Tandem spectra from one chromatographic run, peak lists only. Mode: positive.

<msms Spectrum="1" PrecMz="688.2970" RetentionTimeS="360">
<moz>131.050 132.051 175.148 189.157 191.183 211.145 213.122 229.150 229.163 269.186 283.145 289.181 301.024 321.053 377.035 389.317 401.320 419.331 420.340 421.339 437.344 438.357 449.346 480.353 497.354 527.079 529.107 537.366 595.371 599.113 600.122 613.365 613.386 614.383 631.379 673.397</moz>
<y>100 13 8 10 12 9 8 12 18 6 12 8 9 11 9 12 15 94 26 9 31 8 18 6 8 9 12 6 8 26 8 18 7 6 8 8</y>
</msms>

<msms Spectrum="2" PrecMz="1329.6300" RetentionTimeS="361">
<moz>131.049 339.089 401.310 419.329 555.374 625.156 626.161 727.416 728.415 728.452 731.414</moz>
<y>9 7 7 7 11 100 28 85 35 8 6</y>
</msms>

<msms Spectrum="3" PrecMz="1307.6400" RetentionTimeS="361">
<moz>131.049 163.060 201.128 211.149 265.092 273.061 295.101 307.082 309.081 321.083 339.093 389.317 401.318 407.331 419.331 420.333 437.340 449.341 467.352 471.135 479.352 497.363 537.374 538.374 555.382 556.384 557.389 585.393 595.359 627.398 643.382 645.412 673.391 731.412 732.420 1287.573</moz>
<y>60 56 20 13 13 15 31 12 19 20 68 19 29 44 67 24 25 32 42 14 26 27 60 21 100 48 16 17 15 23 15 16 12 52 27 13</y>
</msms>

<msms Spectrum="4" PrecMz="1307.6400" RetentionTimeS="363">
<moz>131.050 163.061 201.128 211.148 265.092 273.062 295.104 307.080 309.082 321.082 339.092 401.321 407.332 419.329 420.334 437.339 438.345 449.345 453.122 467.350 479.352 497.361 537.373 538.376 555.383 556.386 567.383 585.394 595.362 613.371 627.402 628.404 645.414 731.415 732.419 733.418</moz>
<y>50 38 18 16 13 12 23 14 17 17 60 25 21 59 17 23 11 10 10 11 21 17 56 19 100 38 11 18 14 10 24 10 10 54 28 11</y>
</msms>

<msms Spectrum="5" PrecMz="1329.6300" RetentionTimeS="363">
<moz>625.157 626.158 627.164 727.418 728.415 729.426</moz>
<y>100 29 8 67 38 8</y>
</msms>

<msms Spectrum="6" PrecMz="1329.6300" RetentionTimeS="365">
<moz>419.327 555.390 625.160 626.157 627.163 727.417 728.416 729.436 731.404</moz>
<y>5 7 100 36 8 51 35 6 6</y>
</msms>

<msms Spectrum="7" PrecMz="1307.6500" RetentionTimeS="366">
<moz>131.049 133.052 141.020 163.059 201.130 211.149 229.159 263.091 265.102 273.059 291.071 295.098 309.080 321.078 339.093 340.091 401.322 407.330 419.333 420.337 437.339 438.342 471.133 479.348 497.371 537.375 538.370 555.381 556.381 557.390 585.397 627.393 628.401 645.409 731.417 732.411</moz>
<y>29 11 11 43 16 15 12 13 12 27 15 23 33 17 58 12 23 26 68 19 33 12 12 19 12 66 25 100 43 10 20 27 11 10 24 12</y>
</msms>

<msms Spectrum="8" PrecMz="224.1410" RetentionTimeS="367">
<moz>79.055 91.055 93.070 101.950 121.065 142.977 165.055 166.058</moz>
<y>5 3 27 20 24 4 100 11</y>
</msms>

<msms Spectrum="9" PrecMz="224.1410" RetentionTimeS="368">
<moz>60.081 79.055 93.071 94.075 100.112 101.951 119.050 121.066 142.976 165.055 166.059</moz>
<y>4 5 29 3 10 16 5 28 6 100 11</y>
</msms>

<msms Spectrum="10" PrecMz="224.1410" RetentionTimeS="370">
<moz>58.064 60.084 79.055 93.070 100.112 101.950 119.049 121.065 165.055 166.059</moz>
<y>5 3 10 38 3 22 5 30 100 11</y>
</msms>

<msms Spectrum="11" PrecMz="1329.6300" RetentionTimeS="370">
<moz>191.180 319.029 535.374 625.119 625.158 626.161 655.176 672.816 676.283 692.889 727.417 728.417 729.430 1041.958 1047.457 1067.493 1103.719 1215.702 1255.035 1287.533 1299.072</moz>
<y>14 12 12 8 95 36 10 9 10 14 100 58 11 9 9 11 10 18 12 18 18</y>
</msms>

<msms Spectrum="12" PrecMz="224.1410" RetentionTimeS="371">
<moz>79.055 91.055 93.071 94.074 100.113 101.951 119.047 121.066 142.977 165.055 166.057</moz>
<y>8 4 37 3 7 28 7 38 4 100 11</y>
</msms>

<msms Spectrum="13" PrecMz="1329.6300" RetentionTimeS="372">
<moz>343.065 419.335 625.158 626.159 627.163 727.415 728.419 729.424</moz>
<y>7 9 85 14 9 100 39 9</y>
</msms>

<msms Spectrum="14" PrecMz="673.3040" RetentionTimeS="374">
<moz>91.037 123.115 133.091 149.111 165.050 172.825 191.115 207.101 211.146 212.886 215.141 252.184 265.186 283.156 320.243 356.810 393.192 401.323 419.343 438.334 443.188 453.735 462.180 479.352 479.375 526.742 543.062 553.097 574.088 575.502 595.344 613.378 625.162 641.133 659.140 660.414</moz>
<y>34 20 21 20 22 33 21 50 28 21 31 22 21 100 21 24 29 44 37 26 26 25 39 30 37 32 27 39 22 32 34 32 50 29 75 23</y>
</msms>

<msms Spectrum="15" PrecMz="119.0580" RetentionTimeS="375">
<moz>58.067 59.074 65.039 77.038 77.046 82.950 91.055 92.048 92.059 109.063</moz>
<y>14 8 3 22 4 4 100 4 5 11</y>
</msms>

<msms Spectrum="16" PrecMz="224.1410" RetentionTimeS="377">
<moz>79.055 91.053 93.071 100.112 101.950 121.065 137.963 165.056 166.059</moz>
<y>8 3 36 8 20 24 3 100 6</y>
</msms>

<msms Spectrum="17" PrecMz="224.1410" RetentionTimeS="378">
<moz>58.066 79.054 91.054 93.071 99.970 101.950 119.049 121.065 122.069 165.055 166.058</moz>
<y>3 13 4 30 4 31 5 31 4 100 11</y>
</msms>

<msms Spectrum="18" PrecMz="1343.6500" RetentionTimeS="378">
<moz>131.050 163.062 191.183 229.161 321.085 339.090 339.119 342.089 388.305 401.333 405.314 406.316 407.335 419.335 435.313 436.327 437.340 453.333 505.374 550.378 575.380 576.381 583.389 613.371 620.403 625.159 626.159 627.166 664.784 741.429 741.470 742.424 742.453 773.516 777.443 1341.641</moz>
<y>6 7 7 8 5 13 5 12 6 5 26 11 7 12 5 5 16 27 5 5 10 7 7 7 9 100 10 5 9 33 5 16 9 5 5 5</y>
</msms>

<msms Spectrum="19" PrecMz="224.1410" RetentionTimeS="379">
<moz>58.065 79.056 93.070 100.112 101.951 121.066 141.935 165.055 166.058</moz>
<y>4 8 41 5 25 31 4 100 9</y>
</msms>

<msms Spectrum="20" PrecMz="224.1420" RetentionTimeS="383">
<moz>60.081 79.055 91.055 93.071 100.114 101.952 119.049 121.065 122.067 137.966 142.976 165.055 166.058 182.961</moz>
<y>3 7 4 30 5 32 4 38 4 3 4 100 16 5</y>
</msms>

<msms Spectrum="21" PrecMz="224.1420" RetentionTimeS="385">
<moz>79.055 93.070 100.114 101.951 119.050 121.065 142.976 165.055 166.058 186.182</moz>
<y>9 32 5 28 5 23 5 100 6 3</y>
</msms>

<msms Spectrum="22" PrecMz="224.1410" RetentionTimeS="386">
<moz>58.065 79.055 93.070 99.969 100.112 101.951 119.051 121.066 142.974 165.055 166.057</moz>
<y>4 7 27 3 4 31 5 28 3 100 12</y>
</msms>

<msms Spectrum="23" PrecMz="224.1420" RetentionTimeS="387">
<moz>60.082 79.055 91.054 93.070 100.114 101.951 121.066 142.979 165.056 166.056</moz>
<y>4 9 4 30 4 27 29 4 100 10</y>
</msms>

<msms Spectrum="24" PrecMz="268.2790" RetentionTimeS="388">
<moz>77.901 85.067 92.060 107.088 109.063 111.117 123.087 134.026 134.105 135.120 155.028 158.998 163.081 168.892 173.146 177.060 180.956 181.078 184.974 186.120 192.121 193.161 195.100 198.195 205.086 211.144 211.206 225.141 229.097 229.976 230.105 240.228 251.195 255.233</moz>
<y>14 15 15 22 27 15 21 13 19 30 43 17 15 25 15 25 14 16 18 20 15 16 20 15 14 13 100 15 19 13 24 13 21 29</y>
</msms>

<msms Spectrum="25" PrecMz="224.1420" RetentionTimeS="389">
<moz>79.056 91.054 93.071 94.076 100.114 101.950 121.064 122.070 138.971 142.977 165.055 166.058</moz>
<y>5 3 22 5 5 30 23 3 3 3 100 7</y>
</msms>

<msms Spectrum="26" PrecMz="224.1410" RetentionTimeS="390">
<moz>60.081 79.053 93.070 94.073 100.114 101.951 119.052 121.064 137.966 165.056 166.059</moz>
<y>4 5 37 4 6 19 5 28 4 100 9</y>
</msms>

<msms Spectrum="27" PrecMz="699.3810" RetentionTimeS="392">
<moz>659.138 673.148</moz>
<y>100 42</y>
</msms>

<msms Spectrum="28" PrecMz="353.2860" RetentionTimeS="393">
<moz>81.071 91.052 95.086 103.077 107.085 109.103 119.048 119.087 121.106 123.117 131.087 133.104 135.115 135.125 137.131 147.116 149.133 159.119 161.136 163.151 173.131 175.132 187.147 189.165 191.153 233.225 242.200 243.204 243.218 244.220 261.221 262.225 335.261 336.257</moz>
<y>8 5 6 5 5 10 4 6 3 10 7 7 13 4 8 12 11 5 8 6 10 3 4 3 4 5 3 12 14 6 100 13 10 8</y>
</msms>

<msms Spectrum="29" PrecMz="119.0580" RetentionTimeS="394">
<moz>58.068 65.037 70.012 77.040 79.020 79.027 79.053 91.054 92.058 99.944 110.070</moz>
<y>16 7 5 66 7 5 6 100 16 13 7</y>
</msms>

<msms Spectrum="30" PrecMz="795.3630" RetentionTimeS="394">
<moz>184.075 409.162 410.166</moz>
<y>5 100 18</y>
</msms>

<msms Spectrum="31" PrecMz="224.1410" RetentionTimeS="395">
<moz>58.064 79.054 91.054 93.069 100.111 101.950 119.051 121.066 165.056 166.061</moz>
<y>4 5 3 28 6 26 4 25 100 9</y>
</msms>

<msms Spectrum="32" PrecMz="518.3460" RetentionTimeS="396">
<moz>104.108 105.111 184.074 185.076 258.111 500.314 501.316</moz>
<y>60 4 100 6 3 24 7</y>
</msms>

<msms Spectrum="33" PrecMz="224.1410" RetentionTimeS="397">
<moz>58.064 60.080 79.054 91.056 93.070 94.073 100.114 101.951 119.047 121.065 142.978 165.056 166.055 182.961</moz>
<y>3 4 6 4 41 5 6 31 4 37 5 100 8 3</y>
</msms>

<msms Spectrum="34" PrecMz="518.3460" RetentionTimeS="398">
<moz>104.108 184.074 185.076 258.111 335.261 500.313 501.317</moz>
<y>58 100 7 4 3 28 8</y>
</msms>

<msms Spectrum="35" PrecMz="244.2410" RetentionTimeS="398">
<moz>57.069 62.060 63.064 71.089 81.069 83.087 85.099 95.088 97.102 109.098 109.106 110.104 114.954 124.087 161.982 165.170 183.169 183.180 184.186 189.116 206.193 226.218 227.202 228.205 229.209</moz>
<y>4 82 4 8 4 11 13 20 9 5 8 3 4 10 4 3 13 10 4 4 5 26 100 12 4</y>
</msms>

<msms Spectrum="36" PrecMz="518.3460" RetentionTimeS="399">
<moz>104.108 184.074 185.077 258.110 335.259 500.311 501.316</moz>
<y>44 100 5 4 10 24 5</y>
</msms>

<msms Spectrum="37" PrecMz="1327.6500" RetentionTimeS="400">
<moz>159.030 163.059 339.103 437.337 438.338 489.368 585.401 586.404 625.160 626.158 627.171 725.443 726.430 726.461 727.440</moz>
<y>5 8 7 10 6 6 14 10 100 25 5 33 5 10 7</y>
</msms>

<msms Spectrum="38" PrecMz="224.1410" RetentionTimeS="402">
<moz>60.081 79.054 93.071 94.073 100.112 101.950 119.047 119.055 121.065 142.975 165.055 166.060</moz>
<y>4 8 38 4 10 15 6 3 31 6 100 18</y>
</msms>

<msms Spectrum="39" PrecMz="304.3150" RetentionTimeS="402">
<moz>58.065 91.055 139.039 212.238 213.241 223.098</moz>
<y>9 71 16 100 18 5</y>
</msms>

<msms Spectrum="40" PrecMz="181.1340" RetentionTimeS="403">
<moz>57.936 83.051 93.070 95.086 97.069 98.962 98.984 99.966 100.957 101.951 101.966 106.076 107.086 109.065 109.104 111.046 111.081 112.047 113.056 121.066 121.100 125.061 127.076 130.076 135.081 135.110 135.119 136.081 136.122 139.075 139.990 141.985 145.102 153.127 163.113 164.116</moz>
<y>4 7 13 19 5 100 4 10 39 11 4 4 36 5 4 83 4 8 4 10 8 37 11 7 26 5 26 4 4 9 12 4 39 14 53 5</y>
</msms>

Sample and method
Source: Camellia sinensis
Material: green tea
Project: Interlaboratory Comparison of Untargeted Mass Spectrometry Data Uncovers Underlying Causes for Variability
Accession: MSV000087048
